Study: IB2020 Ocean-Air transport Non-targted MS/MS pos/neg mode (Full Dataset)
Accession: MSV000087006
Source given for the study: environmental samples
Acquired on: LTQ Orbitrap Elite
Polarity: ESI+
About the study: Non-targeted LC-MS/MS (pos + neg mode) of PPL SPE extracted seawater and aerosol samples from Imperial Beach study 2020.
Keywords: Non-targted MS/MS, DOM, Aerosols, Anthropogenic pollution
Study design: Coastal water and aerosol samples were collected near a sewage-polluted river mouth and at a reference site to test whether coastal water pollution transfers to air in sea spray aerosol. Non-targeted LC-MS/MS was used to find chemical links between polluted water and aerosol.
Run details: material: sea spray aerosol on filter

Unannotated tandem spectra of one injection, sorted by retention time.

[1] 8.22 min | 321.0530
mz,intensity
72.044,1
100.075,12
101.079,1
154.029,2
155.037,3
157.033,1
187.009,18
188.015,5
189.005,26
190.012,5
220.976,1
250.016,1
255.113,7
256.116,1
257.108,4
321.053,100

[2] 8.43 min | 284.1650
mz,intensity
63.070,5
76.071,5
100.075,11
134.017,7
155.054,20
172.040,76
222.107,6
246.177,6
264.057,26
266.119,8
268.050,17
281.036,18
284.166,100

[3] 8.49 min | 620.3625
mz,intensity
90.947,55
96.900,50
126.936,49
168.123,53
184.073,87
233.980,49
237.014,53
271.938,60
277.940,49
357.095,49
377.154,64
562.364,100
581.319,53
587.723,51

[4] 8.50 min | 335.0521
mz,intensity
100.075,11
116.053,5
154.030,5
155.037,35
171.032,100
187.009,50
218.981,13
255.113,13
287.085,5

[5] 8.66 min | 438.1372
mz,intensity
112.112,9
228.159,13
275.121,4
392.105,7
397.110,10
410.116,42
415.122,100
433.132,97
438.139,19

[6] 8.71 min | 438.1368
mz,intensity
231.084,4
275.121,7
335.170,5
336.162,10
392.105,10
397.109,10
410.116,46
411.118,14
415.122,100
416.123,34
433.133,74
434.132,41
438.138,17

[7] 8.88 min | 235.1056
mz,intensity
111.053,20
151.039,51
152.042,3
235.106,100

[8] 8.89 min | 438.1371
mz,intensity
205.041,4
219.057,9
275.120,9
313.029,5
354.068,6
392.104,13
410.116,100
415.121,36
433.133,38
438.143,10

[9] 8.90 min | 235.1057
mz,intensity
111.053,17
151.039,47
235.106,100

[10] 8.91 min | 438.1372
mz,intensity
205.041,6
219.059,5
275.121,8
298.006,5
299.013,5
354.068,9
392.105,12
410.116,100
415.121,19
433.132,25

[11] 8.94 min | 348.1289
mz,intensity
100.075,63
121.065,43
194.115,55
210.042,91
239.291,35
322.005,39
325.005,57
330.209,100
330.246,99
335.999,71

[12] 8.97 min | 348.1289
mz,intensity
95.085,34
100.075,35
107.988,53
138.078,33
151.074,36
203.792,38
208.031,33
234.999,34
241.847,36
270.066,34
291.686,39
330.209,79
330.245,100
331.258,36

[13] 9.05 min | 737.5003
mz,intensity
737.500,100

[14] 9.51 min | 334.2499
mz,intensity
95.085,64
121.101,64
316.232,100
316.265,96

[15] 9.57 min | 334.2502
mz,intensity
55.952,5
61.975,6
64.910,7
77.904,7
80.014,6
106.930,7
116.136,6
122.019,6
135.899,10
137.032,7
149.992,7
164.104,7
196.025,6
209.095,7
260.200,22
288.232,7
306.154,7
316.229,17
316.262,100
317.246,14
323.998,7

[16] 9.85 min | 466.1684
mz,intensity
420.135,22
438.147,100

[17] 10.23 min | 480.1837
mz,intensity
261.105,8
275.123,9
316.161,4
317.167,14
355.077,4
396.116,6
434.151,11
439.156,7
452.163,100
457.168,56
475.179,68
480.185,10

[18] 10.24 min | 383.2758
mz,intensity
109.101,1
173.117,1
383.276,100

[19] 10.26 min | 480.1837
mz,intensity
261.106,9
275.123,8
317.167,11
355.078,4
396.116,6
434.151,12
439.157,6
452.163,100
457.168,43
475.179,63
480.186,7

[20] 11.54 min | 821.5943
mz,intensity
369.901,1
821.594,100

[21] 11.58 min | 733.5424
mz,intensity
733.542,100
733.654,3
733.703,3

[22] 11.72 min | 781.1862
mz,intensity
74.997,2
108.110,3
139.946,3
164.794,3
222.213,3
274.089,3
309.968,2
413.053,2
523.286,3
593.409,2
781.185,100

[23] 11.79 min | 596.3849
mz,intensity
313.271,5
383.138,14
385.176,5
439.202,100
495.264,32
551.319,6

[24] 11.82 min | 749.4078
mz,intensity
56.905,4
63.989,5
67.990,5
80.967,5
104.043,5
161.134,5
173.891,5
222.956,5
321.170,5
336.942,5
385.179,17
386.180,6
387.177,12
560.381,6
565.943,8
595.685,5
602.092,5
692.828,5
696.762,6
749.399,100

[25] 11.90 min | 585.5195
mz,intensity
53.944,23
56.914,25
80.029,26
83.108,28
89.059,70
107.106,28
124.111,63
133.085,100
142.938,27
150.969,29
156.799,28
177.887,26
237.114,26
261.129,27
314.059,32
446.115,26
524.905,29
546.987,30

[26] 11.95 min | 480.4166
mz,intensity
71.086,7
98.984,100
116.995,13
133.086,6
239.150,5

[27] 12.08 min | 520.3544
mz,intensity
182.153,6
307.109,15
363.171,100
419.234,30
475.291,5

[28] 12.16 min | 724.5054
mz,intensity
439.203,14
455.196,6
495.265,35
511.259,90
529.266,7
551.324,18
567.322,100
605.378,5
623.384,39
679.448,6

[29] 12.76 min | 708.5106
mz,intensity
66.924,5
161.070,4
362.973,4
363.994,4
377.974,5
439.201,9
495.264,100
551.257,4
551.327,77
592.410,4
607.390,24
643.164,5
679.400,4

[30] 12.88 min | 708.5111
mz,intensity
58.961,4
67.913,4
76.958,4
129.927,5
152.026,5
195.976,5
232.236,4
237.746,4
253.105,5
331.799,4
335.867,4
439.200,10
454.355,4
482.876,4
495.263,100
504.056,6
551.327,90
607.391,32
663.450,5
